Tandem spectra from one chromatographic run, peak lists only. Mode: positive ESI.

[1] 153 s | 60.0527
# HIGH (over 25%)
60.0527
# LOW (up to 5%)
54.0058

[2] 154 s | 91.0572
# HIGH (over 25%)
72.9370 / 73.0467 / 91.0577
# MID (5 to 25%)
79.0209
# LOW (up to 5%)
55.0543 / 55.9345 / 58.0688 / 61.0105 / 61.0288 / 62.9898 / 64.9734 / 65.0386 / 75.0258 / 81.0002

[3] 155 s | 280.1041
# HIGH (over 25%)
262.1279 / 280.1035
# MID (5 to 25%)
244.1173
# LOW (up to 5%)
100.0755 / 101.0595 / 112.0755 / 118.0861 / 130.0861 / 142.0861 / 160.0965 / 196.0966 / 208.0963 / 226.1066

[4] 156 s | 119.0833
# HIGH (over 25%)
72.0807 / 73.0840
# MID (5 to 25%)
56.0579
# LOW (up to 5%)
55.0545 / 72.9371 / 90.9476 / 91.0540

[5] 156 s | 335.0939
# HIGH (over 25%)
335.0941
# MID (5 to 25%)
317.1418
# LOW (up to 5%)
190.1076 / 191.1104 / 203.0524 / 299.1300

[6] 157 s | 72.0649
# HIGH (over 25%)
55.0545 / 57.0575
# LOW (up to 5%)
53.0389 / 56.0497

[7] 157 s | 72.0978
# HIGH (over 25%)
55.0545 / 57.0575
# LOW (up to 5%)
53.0389 / 56.0497

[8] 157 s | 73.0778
# HIGH (over 25%)
55.0545 / 56.0578
# MID (5 to 25%)
57.0575 / 58.0609
# LOW (up to 5%)
53.0390 / 54.0422 / 57.0532 / 61.0106

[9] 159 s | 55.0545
# HIGH (over 25%)
53.0389 / 55.0545
# MID (5 to 25%)
53.0025
# LOW (up to 5%)
51.0232

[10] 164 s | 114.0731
# HIGH (over 25%)
72.9371 / 90.9476
# MID (5 to 25%)
91.0573 / 108.9582
# LOW (up to 5%)
68.0496 / 70.0288 / 70.0651 / 71.0320 / 72.0808 / 73.0468 / 86.0600 / 97.0113

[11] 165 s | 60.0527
# HIGH (over 25%)
60.0446 / 60.0527 / 60.0810

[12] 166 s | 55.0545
# HIGH (over 25%)
53.0389 / 55.0545
# MID (5 to 25%)
53.0025
# LOW (up to 5%)
51.0233

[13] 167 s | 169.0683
# HIGH (over 25%)
126.0296 / 141.0405 / 152.0089 / 169.0663
# MID (5 to 25%)
98.0348 / 144.0399
# LOW (up to 5%)
55.0294 / 70.0400 / 99.0188

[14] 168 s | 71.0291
# HIGH (over 25%)
59.5213 / 68.5265 / 71.0290
# MID (5 to 25%)
50.5161 / 51.0163 / 53.0024 / 54.0341 / 55.9348 / 58.9980 / 60.0216 / 62.3713 / 66.3253

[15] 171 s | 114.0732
# HIGH (over 25%)
72.9370 / 90.9475
# MID (5 to 25%)
91.0572 / 108.9581
# LOW (up to 5%)
55.0182 / 68.0495 / 71.0321 / 72.0808 / 73.0467 / 86.0599 / 96.0443 / 97.0110

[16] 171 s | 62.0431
# HIGH (over 25%)
62.0432
# MID (5 to 25%)
59.5213
# LOW (up to 5%)
57.2647

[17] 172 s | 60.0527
# HIGH (over 25%)
60.0446 / 60.0527 / 60.0810

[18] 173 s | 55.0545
# HIGH (over 25%)
53.0389 / 55.0545
# MID (5 to 25%)
53.0025
# LOW (up to 5%)
51.0232

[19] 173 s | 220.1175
# HIGH (over 25%)
60.0446 / 125.0597 / 178.1067 / 202.1072 / 220.1198
# MID (5 to 25%)
79.0542 / 95.0491 / 97.0645 / 107.0497 / 124.0754 / 142.0859 / 143.0700 / 159.0846 / 160.0596 / 160.0966 / 166.0854 / 184.0967 / 211.7638
# LOW (up to 5%)
59.9844 / 148.1216

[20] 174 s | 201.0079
# HIGH (over 25%)
51.0628 / 84.0807 / 116.9659 / 137.0596 / 142.0853 / 143.0890 / 155.1177 / 155.9748 / 156.9819 / 160.0600 / 165.0543 / 177.9563 / 183.0396 / 183.1113 / 197.9881

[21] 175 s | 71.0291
# HIGH (over 25%)
59.5213 / 68.5264 / 71.0290
# MID (5 to 25%)
50.5161 / 53.0022 / 54.0341 / 55.9349 / 56.9650 / 57.2005 / 57.2393 / 58.9980 / 60.0217 / 69.0268

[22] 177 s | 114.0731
# HIGH (over 25%)
72.9370 / 90.9476
# MID (5 to 25%)
91.0572 / 108.9581
# LOW (up to 5%)
68.0495 / 70.0652 / 71.0321 / 72.0808 / 73.0467 / 79.0540 / 86.0602 / 97.0110

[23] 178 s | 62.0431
# HIGH (over 25%)
62.0432
# MID (5 to 25%)
59.5212
# LOW (up to 5%)
50.0620 / 50.9782

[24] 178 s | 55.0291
# HIGH (over 25%)
53.0025 / 53.0389
# LOW (up to 5%)
51.0232

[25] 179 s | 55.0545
# HIGH (over 25%)
53.0389 / 55.0545
# MID (5 to 25%)
53.0025
# LOW (up to 5%)
51.0233

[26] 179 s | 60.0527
# HIGH (over 25%)
60.0527
# LOW (up to 5%)
55.9807

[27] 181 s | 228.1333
# HIGH (over 25%)
169.0969 / 184.0604 / 228.1353
# MID (5 to 25%)
166.0497
# LOW (up to 5%)
75.0069 / 108.0441 / 123.0919 / 126.0546 / 128.0706 / 138.0553 / 143.9747 / 166.0974 / 189.8257 / 210.1125

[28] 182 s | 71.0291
# HIGH (over 25%)
59.5213 / 68.5264 / 71.0291
# MID (5 to 25%)
50.5160 / 53.0025 / 54.0342 / 55.9346 / 58.9980 / 69.0270
# LOW (up to 5%)
57.0246 / 68.0739

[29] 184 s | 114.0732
# HIGH (over 25%)
72.9371 / 90.9476
# MID (5 to 25%)
68.0495 / 91.0572 / 108.9581
# LOW (up to 5%)
55.9346 / 71.0322 / 72.0807 / 73.0467 / 84.0443 / 97.0113

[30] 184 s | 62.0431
# HIGH (over 25%)
62.0432
# MID (5 to 25%)
59.5214
# LOW (up to 5%)
52.2729 / 53.7913 / 54.1082

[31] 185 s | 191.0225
# HIGH (over 25%)
163.0275 / 181.0378
# MID (5 to 25%)
56.9650 / 119.0014 / 137.0118 / 145.0167 / 191.0217
# LOW (up to 5%)
53.0525 / 73.1025 / 92.0975 / 100.9908 / 122.9415 / 177.0080

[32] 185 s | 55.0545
# HIGH (over 25%)
53.0389 / 55.0545
# MID (5 to 25%)
53.0025
# LOW (up to 5%)
51.0233

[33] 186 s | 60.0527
# HIGH (over 25%)
60.0527
# LOW (up to 5%)
55.9015

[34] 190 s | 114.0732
# HIGH (over 25%)
72.9371 / 90.9476
# MID (5 to 25%)
68.0495 / 91.0572 / 108.9582
# LOW (up to 5%)
71.0321 / 72.0807 / 73.0467 / 84.0444 / 86.0598

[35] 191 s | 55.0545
# HIGH (over 25%)
53.0389 / 55.0545
# MID (5 to 25%)
53.0025
# LOW (up to 5%)
51.0233

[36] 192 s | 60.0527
# HIGH (over 25%)
60.0446 / 60.0527 / 60.0810

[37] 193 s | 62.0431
# HIGH (over 25%)
62.0432
# MID (5 to 25%)
59.5214
# LOW (up to 5%)
55.5352

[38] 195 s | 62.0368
# HIGH (over 25%)
62.0368
# MID (5 to 25%)
59.5213

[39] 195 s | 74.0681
# HIGH (over 25%)
56.0579 / 74.0680
# MID (5 to 25%)
57.0337
# LOW (up to 5%)
53.8604 / 54.0422 / 55.0545

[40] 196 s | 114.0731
# HIGH (over 25%)
72.9371 / 90.9476
# MID (5 to 25%)
91.0573 / 108.9582
# LOW (up to 5%)
55.9346 / 68.0495 / 71.0320 / 72.0807 / 73.0467 / 86.0600 / 86.0713

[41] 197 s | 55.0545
# HIGH (over 25%)
53.0389 / 55.0545
# MID (5 to 25%)
53.0025
# LOW (up to 5%)
51.0232 / 51.1055

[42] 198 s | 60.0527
# HIGH (over 25%)
60.0446 / 60.0527 / 60.0810

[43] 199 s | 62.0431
# HIGH (over 25%)
62.0432
# MID (5 to 25%)
59.5214
# LOW (up to 5%)
51.1522 / 51.1547

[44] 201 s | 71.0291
# HIGH (over 25%)
59.5213 / 68.5264 / 71.0290
# MID (5 to 25%)
53.0025 / 55.9346 / 56.9651 / 58.9980 / 67.1773

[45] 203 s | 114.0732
# HIGH (over 25%)
72.9371 / 90.9476
# MID (5 to 25%)
91.0573 / 108.9582
# LOW (up to 5%)
55.9346 / 68.0495 / 71.0322 / 72.0808 / 73.0467 / 86.0598

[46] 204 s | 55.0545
# HIGH (over 25%)
53.0389 / 55.0545
# MID (5 to 25%)
53.0025
# LOW (up to 5%)
51.0233

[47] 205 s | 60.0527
# HIGH (over 25%)
60.0527
# LOW (up to 5%)
54.0058

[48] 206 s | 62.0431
# HIGH (over 25%)
62.0432
# MID (5 to 25%)
58.9981 / 59.5213
# LOW (up to 5%)
53.8822 / 58.2236 / 60.3824

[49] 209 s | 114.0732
# HIGH (over 25%)
72.9371 / 90.9476
# MID (5 to 25%)
72.0807 / 91.0572 / 108.9581
# LOW (up to 5%)
68.0496 / 71.0320 / 72.0443 / 73.0468 / 86.0599

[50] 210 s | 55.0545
# HIGH (over 25%)
53.0389 / 55.0545
# MID (5 to 25%)
53.0025
# LOW (up to 5%)
51.0234

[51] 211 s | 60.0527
# HIGH (over 25%)
60.0446 / 60.0527 / 60.0810

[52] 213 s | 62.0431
# HIGH (over 25%)
62.0432
# MID (5 to 25%)
59.5214

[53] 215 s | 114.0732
# HIGH (over 25%)
72.9371 / 90.9476
# MID (5 to 25%)
91.0572 / 108.9581
# LOW (up to 5%)
55.9346 / 68.0495 / 72.0807 / 73.0467 / 86.0598

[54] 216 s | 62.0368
# HIGH (over 25%)
62.0368
# MID (5 to 25%)
55.5841 / 59.5215
# LOW (up to 5%)
53.8772

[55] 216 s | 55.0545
# HIGH (over 25%)
53.0389 / 55.0545
# MID (5 to 25%)
53.0025
# LOW (up to 5%)
51.0233

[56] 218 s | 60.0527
# HIGH (over 25%)
60.0446 / 60.0527 / 60.0810

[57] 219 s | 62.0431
# HIGH (over 25%)
62.0432
# MID (5 to 25%)
59.5213
# LOW (up to 5%)
52.3407

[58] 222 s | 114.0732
# HIGH (over 25%)
72.9371 / 90.9476
# MID (5 to 25%)
72.0808 / 91.0572 / 108.9582
# LOW (up to 5%)
55.9346 / 68.0495 / 71.0321 / 73.0467 / 86.0712

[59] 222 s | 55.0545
# HIGH (over 25%)
53.0389 / 55.0545
# MID (5 to 25%)
53.0025
# LOW (up to 5%)
51.0233

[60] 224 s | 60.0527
# HIGH (over 25%)
60.0527
# LOW (up to 5%)
54.0058

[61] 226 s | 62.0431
# HIGH (over 25%)
62.0432
# LOW (up to 5%)
56.6474

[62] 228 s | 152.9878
# HIGH (over 25%)
110.0348
# MID (5 to 25%)
128.0453 / 136.0141
# LOW (up to 5%)
55.0293

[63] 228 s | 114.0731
# HIGH (over 25%)
72.9371 / 90.9476
# MID (5 to 25%)
73.0467 / 91.0572 / 108.9582
# LOW (up to 5%)
55.9346 / 56.9650 / 68.0495 / 72.0808

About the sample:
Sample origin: Homo sapiens
This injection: material: stool; extract: lyophilized; method: LC-MS/MS positive, data-dependent MS2 setting IE2; treatment: vegan diet
Dataset: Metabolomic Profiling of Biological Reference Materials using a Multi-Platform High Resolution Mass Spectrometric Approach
